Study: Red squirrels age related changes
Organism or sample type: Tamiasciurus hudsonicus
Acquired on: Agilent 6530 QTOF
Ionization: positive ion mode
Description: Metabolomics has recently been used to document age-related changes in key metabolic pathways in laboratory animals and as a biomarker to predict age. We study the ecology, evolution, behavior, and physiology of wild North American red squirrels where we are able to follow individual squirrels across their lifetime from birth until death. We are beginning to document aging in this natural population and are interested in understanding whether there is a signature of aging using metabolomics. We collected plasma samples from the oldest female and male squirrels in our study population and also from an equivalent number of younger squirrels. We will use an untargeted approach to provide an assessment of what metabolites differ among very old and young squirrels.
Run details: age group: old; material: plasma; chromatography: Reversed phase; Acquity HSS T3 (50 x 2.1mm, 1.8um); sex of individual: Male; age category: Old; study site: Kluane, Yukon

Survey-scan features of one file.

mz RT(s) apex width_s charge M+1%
158.961 9 3.1e3 7 - -
143.961 30 6.5e3 3 - -
184.986 30 5.8e3 3 - -
140.998 30 3.1e3 2 - -
151.035 31 1.8e4 3 - -
152.037 31 4.3e3 3 - -
153.032 31 3.6e3 3 - -
146.165 31 1.8e4 3 - -
133.097 31 1.4e4 3 - -
116.071 31 6.3e3 3 - -
115.086 31 4.2e3 2 - -
130.086 32 8.7e3 3 - -
169.095 32 6.2e3 3 - -
177.061 32 4.8e3 4 - -
155.079 32 4.2e3 3 - -
327.052 33 8.0e3 4 1 12
313.036 33 3.8e3 3 - -
531.012 33 3.7e3 3 1 15
463.025 33 2.8e3 3 - -
736.857 33 1.2e4 2 - -
872.832 33 1.2e4 2 - -
804.844 33 1.1e4 2 - -
940.818 33 1.1e4 2 - -
668.870 33 8.2e3 2 - -
880.820 33 6.3e3 2 - -
771.348 33 4.6e3 2 - -
907.324 33 4.0e3 2 2 165
805.344 33 3.4e3 2 - -
737.359 33 3.1e3 2 - -
446.888 34 1.9e4 3 - -
378.901 34 1.5e4 3 1 6
514.876 34 9.5e3 2 - -
174.938 34 9.1e3 3 - -
582.863 34 9.0e3 2 - -
106.951 34 8.3e3 3 - -
650.854 34 7.3e3 2 - -
310.913 34 6.9e3 3 - -
244.925 34 4.3e3 3 - -
773.830 34 3.9e3 2 - -
258.901 34 3.7e3 2 - -
